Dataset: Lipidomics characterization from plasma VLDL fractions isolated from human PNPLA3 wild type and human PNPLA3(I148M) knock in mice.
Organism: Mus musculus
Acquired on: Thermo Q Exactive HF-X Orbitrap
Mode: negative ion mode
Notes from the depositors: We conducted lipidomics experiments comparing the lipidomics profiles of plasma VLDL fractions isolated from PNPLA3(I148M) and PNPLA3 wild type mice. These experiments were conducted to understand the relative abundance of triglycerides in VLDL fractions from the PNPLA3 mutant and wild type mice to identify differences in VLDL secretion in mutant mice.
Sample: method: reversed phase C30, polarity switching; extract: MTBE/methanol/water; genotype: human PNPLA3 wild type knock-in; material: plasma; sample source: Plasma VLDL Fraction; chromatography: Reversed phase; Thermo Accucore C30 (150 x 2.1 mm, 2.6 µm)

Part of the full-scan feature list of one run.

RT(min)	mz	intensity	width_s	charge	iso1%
10.01	248.9013	8.0e5	13	-	-
10.04	280.9400	4.2e5	298	-	-
10.11	249.0482	8.0e5	10	-	-
10.38	249.0061	3.7e5	130	-	-
10.39	248.9043	6.2e5	15	-	-
10.44	824.5466	4.9e5	11	1	48
10.51	764.5524	7.6e5	6	1	53
10.54	848.5468	8.3e5	13	-	-
10.57	745.5523	1.7e6	10	1	46
10.57	231.9317	9.2e5	6	-	-
10.57	249.0415	4.9e5	8	-	-
10.58	849.5501	4.6e5	11	1	34
10.58	898.5629	4.4e5	10	1	54
10.61	248.9021	8.1e5	26	-	-
10.73	249.0415	4.2e5	5	-	-
10.86	249.0477	7.8e5	16	-	-
10.91	248.8978	6.2e5	8	-	-
10.92	874.5625	1.5e6	11	1	54
10.94	824.5469	1.1e6	11	1	52
10.95	249.0428	7.9e5	11	-	-
11.01	774.5311	3.9e5	10	-	-
11.02	248.9011	8.5e5	58	-	-
11.05	881.5204	4.7e5	7	1	44
11.17	800.5467	3.3e6	17	1	51
11.19	733.5518	8.2e5	9	1	42
11.23	231.9317	1.4e6	3	-	-
11.23	248.9051	5.0e5	13	-	-
11.23	212.9107	4.0e5	3	-	-
11.29	248.8967	5.0e5	10	-	-
11.30	850.5624	3.2e6	11	1	53
11.30	249.0490	6.5e5	16	-	-
11.39	230.0473	5.0e5	347	-	-
11.42	857.5204	4.8e6	8	1	52
11.45	824.5469	1.5e6	11	1	52
11.45	249.0493	5.9e5	7	-	-
11.47	229.0441	7.5e6	358	-	-
11.51	249.0420	5.6e5	12	-	-
11.53	231.9317	1.3e6	4	-	-
11.53	212.9107	7.4e5	4	-	-
11.54	826.5624	3.6e6	10	1	50
11.54	883.5363	3.1e6	8	1	49
11.56	312.0429	6.3e5	74	-	-
11.58	248.9642	1.0e6	12	-	-
11.60	833.5208	1.8e6	7	1	48
11.66	248.8975	6.3e5	15	-	-
11.66	248.9440	3.4e5	22	-	-
11.72	859.5363	8.0e5	8	1	48
11.79	249.0457	8.9e5	23	-	-
11.85	883.5359	3.6e5	10	-	-
11.86	788.5466	7.1e5	11	1	49
11.91	800.5467	1.8e6	11	1	50
11.92	248.9041	7.0e5	13	-	-
11.95	719.5879	3.8e5	10	1	54
11.97	248.8977	6.2e5	4	-	-
11.98	828.5646	1.1e6	7	1	37
12.01	383.0801	3.7e5	18	-	-
12.02	249.0498	5.2e5	5	-	-
12.02	814.5621	3.8e5	13	-	-
12.05	815.5605	3.5e5	11	1	58
12.08	747.5678	9.1e6	10	1	46
12.10	729.6169	4.2e6	24	1	53
12.10	709.6480	1.9e6	9	1	41
12.10	918.5501	1.5e6	11	1	55
12.10	725.6431	4.4e5	10	1	54
12.10	212.6467	3.8e5	9	2	24
12.11	850.5625	5.9e7	10	1	52
12.11	212.6402	5.7e5	10	2	16
12.20	468.9422	6.4e5	56	-	-
12.20	538.8612	6.3e5	47	-	-
12.20	470.9392	5.6e5	53	1	22
12.20	482.9578	4.3e5	55	1	23
12.20	500.9065	3.4e5	51	-	-
12.21	876.5780	5.4e6	10	1	53
12.21	504.9005	1.0e6	53	1	17
12.21	518.9159	9.4e5	53	-	-
12.21	552.8773	7.3e5	50	-	-
12.21	554.8741	6.2e5	34	-	-
12.21	550.8801	5.6e5	47	-	-
12.21	536.8643	4.7e5	50	1	27
12.23	516.9189	8.2e5	52	-	-
12.24	782.6398	4.2e6	9	1	46
12.24	249.0427	6.3e5	17	-	-
12.24	484.9550	4.4e5	55	-	-
12.24	586.8383	3.6e5	26	-	-
12.26	293.1763	6.2e5	55	-	-
12.27	229.0942	1.6e6	17	1	8
12.29	248.9623	2.8e7	6	1	7
12.29	329.1083	9.6e6	10	1	10
12.29	797.6044	5.8e6	7	1	54
12.29	777.6357	1.5e6	8	1	56
12.29	265.0713	1.3e6	8	1	13
12.29	746.6119	8.6e5	10	1	36
12.29	275.1001	8.5e5	19	1	10
12.29	244.0554	8.2e5	9	-	-
12.29	369.1031	7.0e5	9	-	-
12.29	287.0978	5.5e5	8	-	-
12.29	457.1674	4.7e5	9	-	-
12.29	251.0915	4.2e5	10	-	-
12.29	341.1082	3.7e5	7	-	-
12.29	386.1297	3.5e5	10	-	-
12.30	357.1034	3.8e7	11	1	12
12.30	343.0875	5.0e6	8	1	11
12.30	813.5993	2.2e6	7	1	56
12.30	299.0976	9.3e5	9	1	11
12.30	793.6306	8.8e5	7	1	46
12.30	372.1133	7.5e5	9	-	-
12.30	719.5881	6.8e5	6	1	42
12.30	443.1517	6.3e5	8	1	17
12.30	427.1563	4.3e5	9	-	-
12.30	455.1518	4.2e5	10	-	-
12.30	281.0837	4.0e5	13	-	-
12.31	315.0927	5.7e6	13	1	10
12.31	286.0660	2.8e6	12	-	-
12.31	426.9682	2.0e6	55	-	-
12.31	371.1189	1.1e6	11	1	7
12.31	384.9358	9.4e5	7	-	-
12.31	355.0876	6.6e5	8	-	-
12.31	306.1059	5.0e5	11	-	-
12.31	414.1249	4.3e5	8	-	-
12.33	740.5483	5.6e6	9	1	43
12.33	312.0430	2.2e6	11	1	11
12.33	383.0802	1.3e6	11	1	14
12.33	396.8914	1.3e6	9	1	8
12.33	280.9398	1.3e6	8	-	-
12.33	279.0868	1.2e6	14	-	-
12.33	226.9785	1.0e6	11	-	-
12.33	456.9605	6.3e5	6	-	-
12.36	235.9261	5.3e6	4	1	4
12.36	231.9316	3.2e6	4	-	-
12.36	346.8724	1.3e6	4	-	-
12.36	348.8702	9.6e5	4	-	-
12.36	210.8837	5.4e5	5	-	-
12.36	233.9307	3.8e5	4	-	-
12.36	739.5419	3.6e5	8	-	-
12.38	520.9128	5.6e5	49	1	21
12.38	540.8585	5.1e5	44	-	-
12.39	502.9034	9.0e5	51	-	-
12.40	776.5468	1.3e6	9	1	44
12.40	248.8965	5.8e5	8	-	-
12.40	248.9402	3.5e5	36	-	-
12.43	762.5097	6.0e6	7	1	51
12.43	773.5829	3.4e5	9	1	50
12.46	249.0419	4.1e5	3	-	-
12.48	962.5366	3.5e5	13	-	-
12.49	894.5499	2.1e6	11	1	49
12.51	766.5389	4.8e5	9	-	-
12.52	826.5627	7.9e7	10	1	52
12.52	206.6402	7.6e5	10	2	15
12.52	206.6464	5.4e5	10	2	16
12.52	206.8910	3.7e5	9	-	-
12.55	788.5257	1.1e6	8	1	56
12.58	248.8983	6.3e5	14	-	-
12.61	852.5779	1.4e7	9	1	50
12.61	249.0446	6.8e5	19	-	-
12.61	248.9053	5.0e5	14	-	-
12.62	248.9584	8.3e5	315	-	-
12.62	920.5662	4.7e5	8	1	48
12.70	938.5368	3.4e5	19	-	-
12.73	802.5625	1.3e8	10	1	47
12.73	870.5498	2.7e6	13	1	49
12.73	289.1157	1.7e6	30	1	10
12.73	200.6463	8.3e5	10	2	16
12.73	261.1206	8.2e5	30	1	12
12.73	200.8969	4.0e5	10	-	-
12.74	243.1100	3.5e6	31	1	12
12.74	215.1147	1.5e6	30	-	-
12.74	200.6402	1.3e6	10	2	15
12.74	200.8910	6.1e5	9	-	-
12.74	725.6431	5.0e5	24	1	54
12.76	247.1051	5.8e5	17	-	-
12.76	792.5325	4.1e5	11	1	61
12.77	742.5390	8.4e5	11	1	44
12.79	909.5517	4.5e5	8	1	60
12.84	828.5778	1.3e7	12	1	53
12.84	738.5098	2.1e6	8	1	41
12.84	878.5929	4.0e5	10	1	61
12.86	896.5649	3.9e5	11	1	62
12.88	249.0485	6.8e5	10	-	-
12.89	834.5675	3.6e5	10	1	50
12.93	248.9015	8.1e5	16	-	-
12.95	764.5251	1.7e6	8	1	51
12.98	248.8966	4.3e5	10	-	-
13.01	249.0459	8.0e5	7	-	-
13.02	864.5781	7.3e5	10	-	-
13.02	383.0801	3.8e5	11	-	-
13.04	248.9046	5.8e5	9	-	-
13.07	714.5096	1.4e6	7	1	46
13.08	840.5777	4.5e5	9	1	44
13.13	797.6062	2.9e7	10	1	47
13.13	796.6001	1.8e6	10	-	-
13.13	865.5919	8.5e5	14	1	48
13.13	737.5819	3.5e5	10	1	36
13.14	885.5519	3.3e7	8	1	52
13.14	953.5392	9.2e5	9	1	55
13.14	814.6018	3.8e5	11	1	38
13.14	484.9550	3.6e5	13	1	16
13.18	740.5253	6.2e5	8	1	51
13.20	828.5781	9.4e6	11	1	51
13.20	249.0495	6.2e5	10	-	-
13.20	813.5993	5.2e5	12	-	-
